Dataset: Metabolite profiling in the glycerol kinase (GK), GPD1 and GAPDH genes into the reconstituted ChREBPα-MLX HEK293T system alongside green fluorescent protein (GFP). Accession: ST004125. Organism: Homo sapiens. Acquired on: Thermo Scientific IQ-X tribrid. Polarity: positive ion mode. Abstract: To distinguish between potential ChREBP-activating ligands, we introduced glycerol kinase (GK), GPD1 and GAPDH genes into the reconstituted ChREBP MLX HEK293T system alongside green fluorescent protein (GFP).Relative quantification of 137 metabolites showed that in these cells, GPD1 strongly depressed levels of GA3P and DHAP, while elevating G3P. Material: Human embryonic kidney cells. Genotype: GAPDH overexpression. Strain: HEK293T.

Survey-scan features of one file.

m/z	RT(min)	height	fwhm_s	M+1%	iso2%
92.016	7.44	8.9e5	7	-	-
258.110	7.46	1.7e8	6	9	1
110.027	7.46	1.5e7	6	2	4
389.180	7.46	8.8e6	7	13	-
132.080	7.46	5.7e6	6	9	-
515.214	7.46	3.9e6	6	17	-
132.083	7.46	2.9e6	6	-	-
132.082	7.46	2.6e6	12	18	-
348.071	7.46	2.5e6	6	7	-
104.107	7.46	2.2e6	6	3	-
296.066	7.46	8.9e5	6	-	-
362.084	7.46	8.4e5	7	-	-
284.107	7.46	6.8e5	7	-	-
83.060	7.49	1.4e6	6	-	-
129.066	7.54	4.1e7	7	5	-
308.091	7.59	1.0e8	12	11	4
615.175	7.59	3.5e6	9	18	7
179.049	7.59	1.9e6	12	-	-
147.077	7.61	3.4e8	7	0	1
130.050	7.61	1.6e8	7	6	1
148.061	7.61	9.8e7	9	6	1
148.080	7.61	1.9e7	7	11	-
84.044	7.61	1.6e7	7	6	-
102.055	7.61	6.0e6	9	5	-
101.071	7.61	5.8e6	7	6	-
116.071	7.61	5.1e6	30	5	-
133.061	7.61	4.9e6	7	6	-
330.073	7.61	2.3e6	6	14	-
346.047	7.61	2.3e6	7	-	-
132.102	7.61	6.6e5	12	-	-
102.055	7.63	5.8e6	9	5	-
169.059	7.63	9.0e5	7	-	-
321.123	7.63	8.8e5	9	-	-
131.047	7.63	6.4e5	7	-	-
130.053	7.66	2.3e6	9	-	-
123.055	7.66	1.0e6	4	-	-
98.071	7.68	2.2e6	6	-	-
194.048	7.68	1.9e6	7	-	-
124.087	7.68	9.8e5	12	-	-
664.117	7.71	2.3e7	9	25	6
146.093	7.73	4.1e6	6	-	-
104.071	7.83	3.0e7	4	5	1
87.044	7.86	3.1e7	6	4	-
90.055	7.86	2.5e7	9	4	-
86.060	7.86	1.8e7	6	4	-
123.055	7.86	4.8e6	21	7	-
134.045	7.86	3.4e6	9	3	-
117.066	7.86	2.8e6	6	3	-
274.069	7.86	1.6e6	6	10	-
162.113	7.86	1.0e6	6	6	-
132.080	7.86	7.0e5	9	-	-
228.100	7.88	1.4e7	9	7	-
258.110	7.88	7.7e6	10	8	1
245.114	7.88	5.7e6	6	10	-
162.076	7.88	5.0e6	7	6	-
156.077	7.88	4.3e6	9	6	-
76.039	7.88	3.2e6	7	-	-
106.050	7.88	2.9e6	7	4	-
323.145	7.88	1.6e6	6	13	-
104.072	7.88	1.5e6	6	8	24
104.075	7.88	9.4e5	6	14	40
285.120	7.88	8.8e5	6	13	-
470.145	7.88	7.0e5	7	20	-
144.066	7.88	6.9e5	7	-	-
171.113	7.88	6.7e5	10	9	-
310.114	7.88	6.4e5	6	9	-
86.060	7.91	8.9e6	4	8	-
212.095	7.91	6.2e6	7	7	5
768.123	7.91	1.3e6	9	31	8
266.124	7.91	6.7e5	6	-	-
156.042	7.93	4.6e6	9	3	-
118.086	7.93	2.9e6	10	5	-
339.109	7.96	2.8e6	6	8	-
192.033	7.96	6.2e5	8	-	-
262.051	7.98	3.9e6	23	-	-
184.083	8.01	2.1e6	12	-	-
184.066	8.01	1.7e6	12	-	-
222.029	8.01	1.6e6	18	6	8
184.073	8.03	2.6e8	12	6	1
367.140	8.03	5.1e7	9	11	2
216.063	8.03	1.2e7	9	6	1
550.206	8.03	6.2e6	6	17	4
399.130	8.03	1.6e6	7	13	-
198.053	8.03	1.6e6	9	-	-
86.096	8.03	8.4e5	14	6	-
185.071	8.03	7.2e5	14	-	-
206.055	8.08	1.2e6	18	7	-
173.021	8.11	3.7e6	8	3	-
98.984	8.11	1.0e6	6	-	-
364.073	8.11	8.1e5	8	12	-
309.130	8.11	7.4e5	7	14	-
227.114	8.13	9.4e5	9	9	-
361.183	8.16	2.1e6	8	12	-
231.098	8.16	7.1e5	8	-	-
176.103	8.21	5.4e6	8	6	-
159.077	8.21	2.5e6	8	6	-
258.110	8.26	5.3e6	10	8	2
260.053	8.26	1.2e6	6	7	-
162.113	8.26	1.1e6	8	6	-
88.112	8.26	8.7e5	11	5	-
608.090	8.33	1.7e7	9	20	5
204.087	8.33	1.5e7	9	8	1
186.076	8.33	5.6e6	9	9	-
138.055	8.33	3.1e6	9	8	-
168.066	8.33	1.5e6	9	8	-
144.066	8.33	1.2e6	9	4	-
405.010	8.33	1.2e6	9	10	-
422.037	8.33	6.9e5	9	-	-
625.116	8.33	6.5e5	7	19	-
819.125	8.36	3.9e6	7	24	8
616.046	8.36	1.0e6	7	17	4
212.043	8.38	1.1e8	9	4	1
423.080	8.38	1.6e7	7	9	2
395.110	8.38	1.5e6	9	10	-
194.033	8.38	1.3e6	7	4	-
213.041	8.38	1.1e6	9	-	-
634.116	8.41	2.8e6	7	17	5
90.055	8.41	1.5e6	15	-	-
290.021	8.41	8.0e5	7	-	-
845.151	8.41	7.6e5	6	28	-
132.077	8.43	2.2e7	19	5	1
114.066	8.43	1.4e7	12	4	-
324.060	8.48	1.5e6	8	11	-
615.155	8.48	9.4e5	8	24	7
98.984	8.56	6.6e5	7	-	-
428.037	8.61	1.9e7	9	11	3
335.074	8.61	2.4e6	6	9	2
209.059	8.63	6.5e5	9	-	-
855.067	8.63	6.4e5	7	25	-
136.062	8.66	1.1e6	14	5	-
228.100	8.68	1.7e7	50	7	1
248.077	8.68	7.9e6	12	10	2
147.077	8.68	3.2e6	21	-	-
258.110	8.68	2.4e6	21	9	-
130.050	8.68	1.5e6	20	5	-
102.128	8.68	6.4e5	37	6	-
205.082	8.71	1.4e6	8	7	-
263.124	8.71	7.2e5	8	9	-
243.027	8.81	7.4e5	8	6	-
298.097	8.84	8.3e5	12	10	3
191.067	8.86	1.1e6	9	6	-
399.145	8.92	7.4e6	9	17	4
245.057	8.92	7.8e5	8	7	-
156.077	8.92	6.3e5	12	9	-
223.075	8.94	3.9e7	9	7	5
134.027	8.94	1.7e6	6	4	5
261.031	8.94	9.5e5	9	6	7
243.074	8.99	8.2e5	8	7	-
405.010	9.07	3.7e6	8	10	3
584.090	9.07	1.4e6	8	19	4
422.037	9.07	6.6e5	8	11	-
90.055	9.10	7.8e5	27	-	-
74.097	9.18	7.3e5	14	4	-
176.038	9.33	2.5e6	8	6	4
405.010	9.33	8.2e5	8	10	-
422.037	9.33	7.0e5	8	11	-
274.015	9.36	8.2e5	9	6	4
243.074	9.38	8.8e5	9	6	-
277.104	9.41	1.2e6	8	10	-
508.004	9.46	1.6e7	11	12	3
529.973	9.46	9.6e6	9	25	15
571.000	9.46	2.3e6	9	27	16
123.040	9.46	7.5e5	11	4	16
132.077	9.54	6.3e6	12	4	-
136.062	9.54	1.7e6	29	5	-
258.110	9.54	8.9e5	26	10	-
305.098	9.56	5.6e6	9	12	2
148.061	9.56	3.4e6	9	5	-
343.054	9.56	1.2e6	8	12	-
104.107	9.59	5.6e7	11	6	-
147.077	9.59	1.9e6	11	-	-
130.050	9.59	1.0e6	11	-	-
238.038	9.59	8.7e5	6	8	4
404.026	9.69	7.3e5	8	9	-
212.095	9.71	5.2e6	121	7	4
114.066	9.77	2.8e6	9	-	-
277.104	9.77	1.1e6	9	12	-
263.088	9.85	3.6e6	8	9	-
245.077	9.85	1.5e6	8	10	-
617.950	9.85	8.1e5	9	-	-
242.642	9.87	1.2e7	11	24	-
249.072	9.87	1.9e6	8	7	-
484.278	9.87	1.1e6	9	26	5
618.075	9.87	7.4e5	9	-	-
706.228	9.87	7.4e5	9	-	-
706.085	9.87	7.2e5	9	5	-
613.161	9.90	8.2e6	8	25	10
307.084	9.90	7.7e5	8	25	-
104.071	9.95	1.3e6	26	5	-
256.031	10.00	1.9e6	9	15	13
171.113	10.00	9.1e5	177	9	-
230.990	10.00	7.3e5	8	8	7
265.112	10.05	7.1e6	15	12	4
122.071	10.05	1.2e6	14	5	-
484.977	10.15	2.9e6	8	10	4
502.003	10.15	1.5e6	8	11	3
506.946	10.15	1.3e6	8	23	15
444.033	10.15	1.1e6	9	11	3
104.107	10.26	5.0e6	13	5	-
205.155	10.28	8.1e5	9	10	-
